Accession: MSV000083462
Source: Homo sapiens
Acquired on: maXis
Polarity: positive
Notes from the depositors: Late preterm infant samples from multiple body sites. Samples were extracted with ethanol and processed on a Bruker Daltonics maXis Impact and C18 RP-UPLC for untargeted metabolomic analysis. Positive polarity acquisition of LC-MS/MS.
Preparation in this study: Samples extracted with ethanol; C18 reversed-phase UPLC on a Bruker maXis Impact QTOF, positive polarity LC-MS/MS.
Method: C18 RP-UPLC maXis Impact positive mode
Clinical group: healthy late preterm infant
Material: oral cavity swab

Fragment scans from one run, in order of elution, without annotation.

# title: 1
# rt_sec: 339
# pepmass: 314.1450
Mass,RA
105.036,3523
149.063,10000
150.067,1172
END

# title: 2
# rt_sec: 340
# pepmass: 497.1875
Mass,RA
233.083,2693
234.086,443
261.115,281
305.107,129
381.103,2812
382.103,600
495.303,161
497.188,10000
END

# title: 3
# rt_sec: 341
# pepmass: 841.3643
Mass,RA
169.108,141
221.137,243
279.181,435
280.184,150
339.200,626
340.205,228
399.225,205
481.226,168
541.247,232
601.274,314
661.290,558
662.293,182
721.318,1254
722.320,482
781.340,2820
782.344,1448
783.346,445
841.363,10000
END

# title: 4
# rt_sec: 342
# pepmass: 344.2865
Mass,RA
85.031,1699
95.087,500
105.035,10000
106.041,582
107.089,575
119.086,464
121.103,521
133.033,518
147.121,830
149.064,826
157.103,600
163.079,9160
164.083,1232
165.133,500
193.128,449
229.149,704
344.287,909
END

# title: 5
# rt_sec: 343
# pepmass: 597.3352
Mass,RA
125.099,352
171.106,159
183.102,201
189.116,257
211.098,629
227.133,709
228.138,108
245.147,135
351.222,111
387.244,367
388.249,160
409.227,2106
410.230,362
415.240,124
437.221,859
438.226,215
595.355,1877
597.335,10000
END

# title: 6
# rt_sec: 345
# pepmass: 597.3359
Mass,RA
97.103,188
109.103,277
125.098,553
189.114,563
211.097,453
227.132,933
239.132,183
245.141,220
337.110,196
373.160,196
387.243,370
409.227,2295
410.233,457
437.220,921
495.272,188
594.339,315
595.355,4578
597.334,10000
END

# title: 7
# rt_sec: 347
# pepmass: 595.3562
Mass,RA
137.062,600
183.106,597
189.114,629
227.133,1670
245.144,608
279.163,1410
283.159,600
337.112,3247
338.118,742
351.219,718
377.204,789
409.225,1229
437.220,579
592.372,963
592.421,1644
593.339,4817
593.420,828
595.354,10000
END

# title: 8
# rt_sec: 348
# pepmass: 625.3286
Mass,RA
211.098,502
437.222,1785
477.997,455
540.014,1086
558.026,421
622.039,10000
623.042,2421
625.330,6562
END

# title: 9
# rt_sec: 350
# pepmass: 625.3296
Mass,RA
437.222,1241
477.997,458
540.014,1104
622.039,10000
623.042,2637
625.330,4937
END

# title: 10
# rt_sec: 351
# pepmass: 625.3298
Mass,RA
477.996,450
540.014,1100
558.026,420
622.039,10000
623.042,2443
625.330,1033
END

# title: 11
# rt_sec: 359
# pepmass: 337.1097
Mass,RA
105.035,3135
106.039,669
149.062,2338
150.066,742
151.068,170
160.994,204
179.005,535
180.006,165
197.015,1116
198.020,201
215.026,1959
216.031,399
285.070,181
337.110,10000
END

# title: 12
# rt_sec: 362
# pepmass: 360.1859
Mass,RA
105.035,2812
149.062,10000
150.066,1073
END

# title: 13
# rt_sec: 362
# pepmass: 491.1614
Mass,RA
105.035,3740
149.062,5981
150.066,620
197.015,618
215.026,950
267.058,561
285.069,865
334.102,10000
335.104,1049
371.086,1187
389.096,922
475.114,2661
476.117,789
END

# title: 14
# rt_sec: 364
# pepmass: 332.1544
Mass,RA
105.035,3521
149.062,10000
150.066,796
197.016,681
215.026,1135
END

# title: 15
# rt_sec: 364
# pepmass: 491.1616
Mass,RA
105.035,3645
149.062,5757
150.066,478
197.016,623
215.026,1014
267.058,529
285.069,815
334.102,10000
335.104,878
371.086,970
389.096,939
475.113,2449
476.117,665
END

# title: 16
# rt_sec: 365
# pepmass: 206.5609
Mass,RA
77.040,1719
95.051,2876
105.036,10000
117.003,561
150.989,1068
160.993,1685
179.004,3625
197.017,7822
199.050,610
END

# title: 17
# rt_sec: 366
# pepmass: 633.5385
Mass,RA
97.103,407
149.062,10000
150.065,1180
155.109,424
155.145,448
165.130,499
179.146,550
245.230,1080
253.258,510
263.241,1785
281.252,3242
282.255,647
299.263,2098
315.129,440
337.110,1252
END

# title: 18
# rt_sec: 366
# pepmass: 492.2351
Mass,RA
105.035,4001
149.062,6006
150.066,561
184.076,1019
197.017,624
215.026,1034
267.058,540
285.069,983
334.102,10000
335.105,995
371.085,1118
389.096,813
475.113,2404
476.116,679
END

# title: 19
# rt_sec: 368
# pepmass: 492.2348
Mass,RA
105.036,4268
149.063,6509
184.076,937
197.016,739
215.026,1350
267.059,592
285.071,964
334.102,10000
335.104,1036
345.070,463
371.088,908
389.099,884
475.113,2373
476.115,735
END

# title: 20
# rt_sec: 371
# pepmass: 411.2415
Mass,RA
93.073,482
105.036,992
125.096,673
133.101,399
147.118,352
149.062,454
175.155,501
215.022,524
245.051,394
257.055,403
267.069,376
271.080,357
285.065,399
409.255,352
411.243,10000
END

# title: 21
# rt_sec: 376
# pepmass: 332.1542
Mass,RA
105.035,2778
149.062,10000
150.066,1027
215.027,451
END

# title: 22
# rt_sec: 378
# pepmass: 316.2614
Mass,RA
105.035,3662
149.062,10000
150.065,1089
END

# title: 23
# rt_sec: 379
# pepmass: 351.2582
Mass,RA
95.051,3899
95.084,3899
105.033,4865
109.102,3433
121.103,3333
133.100,3433
149.063,9363
151.113,10000
153.095,2832
165.093,4900
165.129,5398
179.146,3702
215.022,2933
231.097,2966
277.222,4768
333.208,3433
349.189,3367
349.241,5301
END

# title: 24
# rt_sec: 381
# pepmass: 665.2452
Mass,RA
337.110,6860
338.112,1483
351.126,10000
352.129,2119
END

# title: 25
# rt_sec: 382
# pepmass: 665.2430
Mass,RA
337.110,7139
338.113,1459
351.125,10000
352.129,2031
END

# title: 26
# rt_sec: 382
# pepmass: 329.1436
Mass,RA
105.035,3042
119.051,3528
149.062,10000
150.064,707
163.078,5610
164.080,536
END

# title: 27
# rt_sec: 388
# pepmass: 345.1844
Mass,RA
105.035,10000
106.039,1033
149.064,526
149.098,530
163.077,8853
164.082,708
215.048,638
233.056,1049
289.122,2759
345.186,7681
END

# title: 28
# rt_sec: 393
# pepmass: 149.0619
Mass,RA
77.039,1757
95.050,2764
105.037,10000
106.041,845
149.062,1550
END

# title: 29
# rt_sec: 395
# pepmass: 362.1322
Mass,RA
105.035,10000
106.039,969
163.078,7671
164.081,943
179.004,567
197.015,1033
215.026,1526
END

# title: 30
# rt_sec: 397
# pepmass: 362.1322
Mass,RA
105.035,10000
106.038,771
163.077,7095
164.080,616
179.003,435
197.015,703
215.026,1433
END

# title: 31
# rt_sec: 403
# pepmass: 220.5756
Mass,RA
77.041,1098
95.051,1860
105.035,9009
106.042,754
150.985,2179
160.994,1462
168.996,1603
179.003,3142
184.007,598
197.015,6768
198.018,424
212.986,466
215.026,10000
216.029,441
219.020,526
END

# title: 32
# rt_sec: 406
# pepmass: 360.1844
Mass,RA
105.035,8906
106.038,575
163.077,10000
164.081,941
197.015,737
215.025,1166
END

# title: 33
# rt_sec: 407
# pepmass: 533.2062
Mass,RA
105.035,8105
106.039,620
149.062,820
163.077,10000
164.081,1149
197.014,789
215.025,1339
301.113,3083
319.053,862
362.132,7842
363.135,867
381.105,1225
399.115,5312
400.119,1112
503.143,8525
504.146,2625
521.153,3037
522.156,954
END

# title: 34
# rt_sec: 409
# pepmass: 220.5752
Mass,RA
77.040,997
95.051,1353
105.035,10000
106.038,736
117.002,435
150.985,1353
160.993,746
163.078,435
168.998,1361
179.004,2739
197.014,5537
215.025,7217
END

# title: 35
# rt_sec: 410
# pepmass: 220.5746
Mass,RA
77.037,933
95.051,1102
105.035,8911
106.040,496
117.002,690
150.985,2054
160.993,620
163.080,511
168.997,1037
179.002,2318
183.033,536
197.014,6235
198.019,516
215.025,10000
216.028,432
217.078,486
END

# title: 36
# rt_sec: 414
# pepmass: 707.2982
Mass,RA
133.089,756
365.144,10000
366.147,2047
705.439,5308
END

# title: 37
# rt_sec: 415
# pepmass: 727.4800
Mass,RA
89.064,5055
102.072,1989
121.069,2579
124.086,2209
133.091,10000
144.083,1801
147.087,1501
155.106,1406
165.098,1816
166.097,1572
177.120,4987
221.147,1335
247.216,5292
291.244,4030
451.248,1505
724.456,4463
724.959,3843
725.463,1914
END

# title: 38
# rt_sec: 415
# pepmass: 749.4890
Mass,RA
89.063,745
102.072,237
121.070,328
124.086,237
133.092,1580
144.084,319
147.087,239
165.097,280
166.098,336
177.120,828
247.216,864
291.244,765
407.219,249
451.249,293
746.470,786
746.975,747
747.479,405
749.479,10000
END

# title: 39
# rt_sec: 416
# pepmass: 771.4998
Mass,RA
89.063,748
121.070,322
124.086,251
133.091,1426
144.083,419
165.098,237
166.097,318
177.120,829
188.112,222
221.148,265
247.216,909
291.244,714
407.221,251
451.249,278
768.483,773
768.992,714
769.498,501
771.493,10000
END

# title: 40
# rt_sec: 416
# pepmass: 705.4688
Mass,RA
89.064,4673
102.072,2084
121.070,3045
124.086,1581
133.091,10000
144.084,2082
147.087,1690
165.098,2217
166.098,1621
177.119,4931
247.216,5966
291.244,4426
365.151,8560
366.153,1780
451.248,1582
702.441,5997
702.945,4138
703.446,2163
END

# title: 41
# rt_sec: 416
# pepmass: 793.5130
Mass,RA
89.063,728
121.070,300
124.086,242
133.091,1549
144.084,434
165.098,246
166.098,527
177.119,836
188.112,261
221.148,232
247.215,766
291.244,762
407.220,264
451.251,324
790.498,683
791.007,930
791.519,514
793.508,10000
END

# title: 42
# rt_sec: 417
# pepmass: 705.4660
Mass,RA
89.064,5447
102.072,1541
121.071,3107
124.087,1978
133.092,10000
144.084,1816
147.088,1573
165.099,1748
166.099,1769
177.121,4157
247.217,5298
291.245,4024
365.152,5095
407.224,1582
451.250,1498
702.445,6176
702.949,4623
703.451,2330
END

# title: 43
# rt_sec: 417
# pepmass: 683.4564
Mass,RA
89.064,5245
102.072,1686
121.070,3230
124.086,1944
133.092,10000
144.084,1548
147.088,1515
165.099,2284
166.098,1548
177.121,4538
221.149,1335
247.217,5961
291.245,4107
407.222,1400
451.251,1469
680.431,7430
680.933,5199
681.434,3021
END

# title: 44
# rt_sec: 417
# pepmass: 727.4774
Mass,RA
89.064,674
121.071,345
124.086,222
133.092,1409
144.084,314
165.099,213
166.099,238
177.121,679
221.149,210
247.217,710
291.245,592
407.222,241
451.250,230
495.279,194
724.458,890
724.963,699
725.468,361
727.469,10000
END

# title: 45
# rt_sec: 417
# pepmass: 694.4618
Mass,RA
85.105,1462
89.064,5414
121.070,2118
133.092,10000
144.084,2993
147.087,1709
165.099,1715
166.097,2546
177.121,4693
188.112,1566
221.150,1283
247.217,6079
291.245,5455
407.222,3131
451.251,3829
495.278,2524
669.409,1417
691.430,1926
END

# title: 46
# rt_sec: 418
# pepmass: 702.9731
Mass,RA
89.064,5190
102.073,1226
121.070,2747
124.087,1565
133.092,10000
144.084,2439
147.087,1648
155.107,1206
165.098,2111
166.098,2318
177.120,4980
221.148,1458
247.217,5869
291.245,4407
365.152,2722
407.223,1627
451.250,1858
495.278,1132
END

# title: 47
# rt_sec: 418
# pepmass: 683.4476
Mass,RA
89.064,544
102.072,182
121.070,398
124.087,205
133.092,1110
144.084,248
147.088,187
165.099,222
166.099,198
177.121,481
247.217,657
291.246,454
407.221,201
451.251,242
680.431,970
680.933,723
681.437,382
683.441,10000
END

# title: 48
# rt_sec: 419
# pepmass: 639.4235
Mass,RA
89.064,5311
102.072,1772
121.070,3940
124.087,1476
133.092,8960
144.084,1820
147.088,1527
165.099,2263
166.099,1515
177.121,4187
247.217,5775
248.220,1381
291.246,3259
407.223,1361
451.251,1611
636.403,10000
636.906,6600
637.406,3642
END

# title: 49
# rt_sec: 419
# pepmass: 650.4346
Mass,RA
89.064,6786
121.070,3227
133.092,10000
144.084,3630
147.087,2613
149.102,1554
165.099,2280
166.099,3181
177.121,5650
184.082,6261
247.217,7733
291.246,5056
337.121,7952
407.223,4806
451.252,5746
495.279,3663
625.386,1889
647.400,2120
END

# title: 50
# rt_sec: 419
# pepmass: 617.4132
Mass,RA
89.064,4934
102.073,1401
121.071,4151
124.087,1834
133.092,8642
144.084,1822
147.087,1516
165.099,1982
166.099,1192
177.120,3974
247.218,5091
291.245,3351
407.224,1451
451.251,1496
540.030,2632
614.388,10000
614.891,6393
615.391,3579
END

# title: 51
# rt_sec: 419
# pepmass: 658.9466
Mass,RA
89.064,4759
121.071,3328
124.087,1393
133.092,10000
144.084,2162
147.087,1779
149.103,1344
165.100,1934
166.099,2211
177.121,5161
221.149,1450
247.217,6480
248.220,1435
291.246,4031
365.153,1487
407.223,2046
451.250,2041
495.278,1759
END

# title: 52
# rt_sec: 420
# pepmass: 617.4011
Mass,RA
89.064,456
102.072,169
121.070,434
124.086,166
133.092,742
144.083,263
147.087,180
177.120,401
247.216,472
291.245,310
319.238,386
407.222,185
451.250,200
540.029,351
614.387,1132
614.888,792
615.390,367
617.396,10000
END

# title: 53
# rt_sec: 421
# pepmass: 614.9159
Mass,RA
89.064,3600
121.070,3172
133.092,6635
144.083,2000
147.087,1221
165.098,1742
166.098,2182
177.120,3952
188.113,1019
221.148,1008
247.217,5030
248.221,980
291.244,2998
319.239,10000
320.242,1908
407.223,1705
451.250,1859
495.275,1260
END

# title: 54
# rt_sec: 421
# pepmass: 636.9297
Mass,RA
89.064,6921
121.070,4176
133.092,10000
144.084,3109
147.086,2413
149.103,2073
165.098,2270
166.098,2843
177.120,4539
188.112,1634
247.217,7015
291.244,4288
337.118,7695
338.123,2914
407.222,2302
451.248,2312
495.276,1677
633.445,2176
END

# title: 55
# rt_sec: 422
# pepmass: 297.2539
Mass,RA
67.056,772
79.057,612
81.073,2939
91.058,547
93.074,1272
95.089,4043
97.068,504
107.090,1081
109.105,2261
121.106,848
123.121,681
135.123,1344
149.139,511
153.133,538
155.150,2332
169.129,10000
170.132,1155
279.243,790
END

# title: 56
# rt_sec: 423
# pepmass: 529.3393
Mass,RA
89.064,572
121.069,586
124.085,221
133.092,762
144.083,171
147.086,221
149.101,190
165.096,218
177.119,461
233.088,241
247.216,473
407.218,259
451.246,271
495.281,191
526.328,1257
526.830,1145
527.335,472
529.338,10000
END

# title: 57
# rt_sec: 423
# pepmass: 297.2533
Mass,RA
67.057,623
79.056,635
81.073,2296
93.073,839
95.089,4062
107.089,575
109.105,2245
121.106,847
123.121,558
135.121,1096
151.154,555
155.149,1040
169.129,4041
169.165,3596
170.130,537
183.145,10000
184.149,1025
251.246,1664
END

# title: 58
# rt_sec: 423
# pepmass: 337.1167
Mass,RA
95.091,621
105.037,1328
149.139,550
163.085,907
169.127,636
169.166,729
335.199,1550
337.117,10000
END

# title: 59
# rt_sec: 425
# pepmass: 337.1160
Mass,RA
95.090,696
105.037,1344
121.104,507
135.121,507
145.107,593
153.131,470
183.144,580
203.067,782
273.108,544
335.198,2529
337.116,10000
END

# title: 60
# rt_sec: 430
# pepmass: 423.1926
Mass,RA
105.037,335
109.107,163
121.106,150
133.093,138
134.988,142
135.119,140
153.001,166
159.123,157
163.081,249
180.998,311
301.153,3406
302.156,652
353.214,336
371.223,789
372.226,144
420.297,2245
421.298,787
423.194,10000
END

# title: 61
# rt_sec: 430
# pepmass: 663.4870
Mass,RA
89.063,105
121.069,66
133.091,166
177.119,84
184.080,238
261.232,70
291.242,61
319.238,89
365.149,1473
366.154,281
661.472,1065
661.924,202
663.488,10000
END

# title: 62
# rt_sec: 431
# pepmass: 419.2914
Mass,RA
85.105,90
89.063,163
105.037,591
133.093,74
142.066,108
162.990,80
163.081,823
164.086,83
169.017,76
173.140,87
262.160,81
293.145,117
301.153,581
333.177,110
353.214,111
371.223,201
372.231,75
419.291,10000
END

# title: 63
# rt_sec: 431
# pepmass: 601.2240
Mass,RA
89.063,170
105.038,87
133.092,323
149.065,103
163.081,121
177.118,126
233.087,1805
234.090,269
261.118,120
261.230,117
365.148,170
381.107,2062
382.110,337
409.139,99
479.184,916
480.185,260
599.377,219
601.225,10000
END

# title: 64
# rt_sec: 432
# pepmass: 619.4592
Mass,RA
89.062,73
133.090,93
319.237,184
320.238,153
331.963,101
351.972,89
393.982,233
413.989,122
415.986,160
456.002,235
457.999,72
476.009,207
478.003,463
540.024,1296
558.035,459
617.444,967
617.893,103
619.460,10000
END

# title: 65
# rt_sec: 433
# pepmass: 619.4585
Mass,RA
133.090,55
319.236,58
331.965,100
351.971,81
393.982,164
413.990,118
415.986,134
456.002,168
476.010,174
478.004,349
540.023,934
558.036,327
617.391,122
617.443,573
617.890,54
619.459,10000
END

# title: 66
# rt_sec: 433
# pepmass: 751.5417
Mass,RA
89.063,53
133.091,82
749.476,101
749.523,148
751.542,10000
END

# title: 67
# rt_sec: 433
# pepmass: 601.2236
Mass,RA
89.063,197
133.090,307
177.118,145
233.086,1820
234.089,249
261.116,147
365.147,181
381.107,2335
382.111,514
479.183,1233
480.187,333
599.375,148
601.224,10000
END

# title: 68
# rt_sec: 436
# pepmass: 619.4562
Mass,RA
393.982,77
413.988,53
415.985,62
456.001,73
476.007,86
478.002,170
540.020,424
558.032,151
617.440,137
619.457,10000
END

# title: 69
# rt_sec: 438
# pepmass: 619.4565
Mass,RA
393.982,53
476.008,55
478.002,112
540.020,320
558.031,110
617.438,53
619.457,10000
END

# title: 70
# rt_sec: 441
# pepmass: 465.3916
Mass,RA
69.074,420
71.087,1033
85.104,2311
87.048,607
89.062,9585
99.120,509
133.090,10000
134.093,814
177.117,2676
204.999,445
239.157,699
274.185,461
283.183,1637
289.171,668
296.201,410
318.213,464
333.201,782
463.322,804
END

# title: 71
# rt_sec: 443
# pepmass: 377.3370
Mass,RA
71.088,2150
85.103,2008
89.062,10000
90.065,706
99.118,467
107.074,467
133.090,6699
134.093,583
149.066,553
151.102,1787
177.117,1026
195.130,3225
230.160,780
355.229,479
END

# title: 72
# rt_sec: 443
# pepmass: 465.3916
Mass,RA
71.088,1979
85.104,2430
89.063,9805
90.067,404
111.121,508
113.136,508
133.090,10000
134.093,622
177.117,3362
195.127,789
239.157,720
283.183,1907
289.171,423
296.203,865
333.199,483
431.262,401
463.318,1004
END

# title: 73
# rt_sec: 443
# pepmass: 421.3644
Mass,RA
71.088,1696
85.105,3228
89.062,10000
90.066,868
97.106,848
117.095,516
133.090,9214
134.093,451
141.168,496
151.102,1304
162.984,828
177.118,2142
180.997,1661
195.127,1438
239.154,3169
274.186,635
355.224,466
419.247,555
END

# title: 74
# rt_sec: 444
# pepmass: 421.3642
Mass,RA
71.087,1549
85.104,2006
89.063,10000
111.121,641
133.090,5776
151.100,551
161.071,594
177.117,1498
180.994,735
195.131,555
239.157,2690
240.162,641
252.175,676
274.188,621
333.198,448
419.289,539
END
